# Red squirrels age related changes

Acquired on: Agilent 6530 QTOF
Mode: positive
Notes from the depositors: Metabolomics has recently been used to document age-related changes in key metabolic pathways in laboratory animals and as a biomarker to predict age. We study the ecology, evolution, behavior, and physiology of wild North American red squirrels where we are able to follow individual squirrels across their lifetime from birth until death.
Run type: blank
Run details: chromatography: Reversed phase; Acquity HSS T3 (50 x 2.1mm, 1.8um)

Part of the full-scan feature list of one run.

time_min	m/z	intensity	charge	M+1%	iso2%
25.53	824.621	7.6e3	1	59	-
25.53	846.618	5.3e3	-	-	-
25.53	736.545	4.1e3	1	58	-
25.53	806.578	3.4e3	-	-	-
25.54	820.618	2.0e4	1	56	-
25.54	842.602	1.1e4	1	59	-
25.55	400.779	4.0e3	2	65	-
25.56	792.588	2.2e4	1	49	-
25.56	811.603	4.4e3	-	-	-
25.56	830.637	4.0e3	-	-	-
25.57	862.622	3.7e3	-	-	-
25.58	905.754	6.6e3	-	-	-
25.58	780.567	3.8e3	-	-	-
25.58	910.551	3.3e3	1	70	46
25.59	750.541	1.0e4	1	46	-
25.59	903.743	4.4e3	-	-	-
25.59	603.301	3.1e3	-	-	-
25.59	800.614	1.8e4	1	54	22
25.60	911.730	9.0e3	-	-	-
25.61	904.744	3.4e3	-	-	-
25.61	913.721	3.2e3	-	-	-
25.62	844.618	1.2e4	1	55	-
25.62	695.574	7.7e3	1	55	17
25.62	907.767	7.0e3	1	62	-
25.62	671.574	5.5e3	-	-	-
25.62	928.752	4.7e3	-	-	-
25.62	669.559	4.0e3	1	55	-
25.62	881.576	3.8e3	-	-	-
25.63	935.730	2.2e4	1	53	-
25.63	937.745	1.6e4	1	51	26
25.63	549.489	6.7e3	1	42	-
25.63	912.734	5.6e3	-	-	-
25.63	182.969	5.4e3	-	-	-
25.63	927.737	5.0e3	-	-	-
25.63	906.760	4.8e3	-	-	-
25.63	853.720	4.3e3	-	-	-
25.63	877.723	4.2e3	1	60	-
25.64	851.706	4.8e3	-	-	-
25.64	893.722	4.7e3	1	72	62
25.64	929.757	4.5e3	1	76	-
25.64	701.548	1.5e4	1	54	24
25.65	778.575	7.6e3	1	56	-
25.66	605.315	6.7e3	1	45	-
25.68	417.788	9.8e3	2	61	-
25.68	426.775	4.4e3	2	62	-
25.69	880.572	5.7e3	-	-	-
25.69	412.303	1.9e4	2	51	-
25.69	421.289	8.0e3	2	59	-
25.69	754.572	5.3e3	1	45	20
25.69	422.286	4.7e3	2	46	-
25.70	812.092	4.8e3	-	-	-
25.70	804.616	3.8e3	2	95	-
25.70	815.095	3.7e3	2	96	-
25.71	806.105	7.2e3	2	103	-
25.72	809.106	7.2e3	1	72	-
25.73	808.091	9.0e3	-	-	-
25.74	816.580	4.4e3	2	79	-
25.74	506.361	1.2e4	1	30	7
25.74	339.184	5.4e3	-	-	-
25.74	929.548	3.1e3	-	-	-
25.75	746.571	7.6e3	1	47	16
25.75	747.571	3.6e3	1	34	-
25.75	507.363	3.6e3	1	22	-
25.76	872.579	3.7e3	-	-	-
25.76	868.567	3.6e3	-	-	-
25.76	768.556	3.6e3	1	49	-
25.76	832.597	3.2e3	2	66	-
25.77	860.613	2.0e4	1	55	22
25.77	620.297	4.1e3	1	35	-
25.77	438.794	3.5e3	-	-	-
25.78	878.582	3.1e3	-	-	-
25.79	819.113	4.4e3	1	70	30
25.79	822.118	3.7e3	1	83	-
25.82	434.298	1.1e4	2	57	-
25.82	824.638	5.3e3	-	-	-
25.83	435.295	6.7e3	2	49	-
25.83	830.638	6.6e3	2	94	-
25.84	430.796	4.5e3	2	69	-
25.84	844.619	1.7e4	1	59	-
25.84	906.591	9.9e3	1	76	-
25.84	836.644	7.1e3	-	-	-
25.87	639.498	6.2e3	1	48	16
25.88	846.637	4.4e3	-	-	-
25.88	782.576	3.3e3	-	-	-
25.88	780.570	3.3e3	-	-	-
25.88	868.600	3.3e3	-	-	-
25.89	933.727	8.9e3	-	-	-
25.89	761.644	6.2e3	1	48	-
25.89	847.656	3.9e3	-	-	-
25.89	885.572	3.5e3	1	65	-
25.89	783.620	3.4e3	-	-	-
25.90	848.650	5.0e3	1	55	34
25.90	911.726	4.3e3	1	58	-
25.90	754.578	4.1e3	1	56	25
25.90	821.629	4.1e3	-	-	-
25.91	831.691	4.9e3	-	-	-
25.92	895.701	3.4e3	-	-	-
25.93	786.616	7.2e3	1	57	-
25.93	853.719	6.8e3	1	49	-
25.93	878.726	3.5e3	-	-	-
25.94	689.515	7.3e3	1	53	-
25.94	817.649	5.6e3	-	-	-
25.94	879.731	3.8e3	1	55	-
25.95	638.573	4.4e3	-	-	-
25.95	575.504	2.0e4	1	42	14
25.95	610.542	1.5e4	1	40	13
25.95	313.275	4.7e3	-	-	-
25.95	316.234	4.2e3	2	52	-
25.96	699.536	4.2e3	1	52	-
25.97	909.747	4.3e3	-	-	-
26.00	406.303	5.0e3	2	53	-
26.00	426.794	4.1e3	2	69	-
26.00	809.634	3.6e3	-	-	-
26.00	868.583	3.3e3	1	67	-
26.02	787.659	8.7e3	-	-	-
26.02	864.647	4.4e3	1	55	-
26.04	895.679	3.2e3	-	-	-
26.06	101.965	5.9e3	-	-	-
26.07	885.552	3.6e3	-	-	-
26.08	821.649	2.1e4	-	-	-
26.08	837.643	7.0e3	-	-	-
26.08	856.647	3.4e3	-	-	-
26.09	879.713	3.8e3	1	58	-
26.10	798.639	1.7e4	-	-	-
26.10	419.311	5.4e3	2	52	-
26.10	710.608	4.0e3	-	-	-
26.10	660.558	3.1e3	1	67	-
26.10	870.638	7.3e3	1	57	-
26.10	878.718	3.9e3	-	-	-
26.12	169.984	6.6e3	-	-	-
26.12	940.754	3.0e3	-	-	-
26.13	848.656	2.2e4	1	55	19
26.14	806.645	1.5e4	1	56	-
26.14	724.625	1.2e4	1	56	-
26.14	785.655	4.3e3	-	-	-
26.14	727.566	3.1e3	-	-	-
26.15	784.654	4.7e3	-	-	-
26.15	910.553	3.1e3	-	-	-
26.15	604.521	4.0e3	1	34	-
26.16	311.223	8.4e3	-	-	-
26.16	760.589	4.0e3	-	-	-
26.17	893.728	1.1e4	1	64	31
26.17	879.734	4.3e3	-	-	-
26.17	704.561	4.2e3	-	-	-
26.17	759.574	3.1e3	-	-	-
26.18	825.671	9.9e3	1	47	-
26.18	293.212	7.9e3	1	19	-
26.18	852.711	5.2e3	-	-	-
26.18	142.990	5.2e3	-	-	-
26.20	619.530	8.4e3	1	53	-
26.20	699.502	3.8e3	-	-	-
26.21	664.589	9.0e3	-	-	-
26.21	851.708	8.9e3	-	-	-
26.22	748.623	9.2e3	1	52	22
26.22	329.242	7.4e3	2	40	-
26.22	932.776	4.7e3	-	-	-
26.22	910.733	4.5e3	-	-	-
26.22	714.460	3.7e3	1	60	-
26.22	657.486	3.2e3	1	52	-
26.23	772.623	8.4e3	-	-	-
26.23	650.576	3.2e3	-	-	-
26.24	951.736	3.3e3	-	-	-
26.24	770.603	3.1e3	1	63	-
26.25	802.652	5.7e3	-	-	-
26.25	794.606	3.5e3	1	73	-
26.25	824.652	8.8e3	-	-	-
26.25	846.637	3.1e3	-	-	-
26.26	419.312	8.1e3	2	53	-
26.26	730.577	5.2e3	1	51	-
26.26	780.585	4.5e3	-	-	-
26.27	832.665	1.6e4	1	60	22
26.27	879.717	4.4e3	-	-	-
26.27	895.599	3.1e3	-	-	-
26.28	810.657	5.4e3	-	-	-
26.28	781.578	3.2e3	-	-	-
26.30	933.736	4.7e3	-	-	-
26.30	205.988	3.2e3	-	-	-
26.30	789.654	3.1e3	-	-	-
26.33	911.730	3.1e3	1	68	-
26.35	691.533	6.6e3	1	55	19
26.35	671.575	1.2e4	-	-	-
26.35	669.560	7.9e3	1	47	-
26.35	159.982	6.1e3	-	-	-
26.35	878.732	5.9e3	-	-	-
26.35	932.749	5.7e3	-	-	-
26.35	922.769	5.6e3	-	-	-
26.35	894.738	3.6e3	-	-	-
26.36	906.758	5.2e3	-	-	-
26.36	135.926	3.2e3	-	-	-
26.37	825.679	8.3e3	1	50	-
26.37	933.742	4.8e3	-	-	-
26.37	900.743	3.3e3	-	-	-
26.38	695.576	1.3e4	1	52	24
26.38	881.752	8.9e3	-	-	-
26.38	931.739	8.4e3	-	-	-
26.38	892.741	6.5e3	-	-	-
26.38	827.700	4.8e3	-	-	-
26.39	884.708	4.0e3	-	-	-
26.39	155.003	3.8e3	-	-	-
26.40	927.744	2.1e4	1	68	-
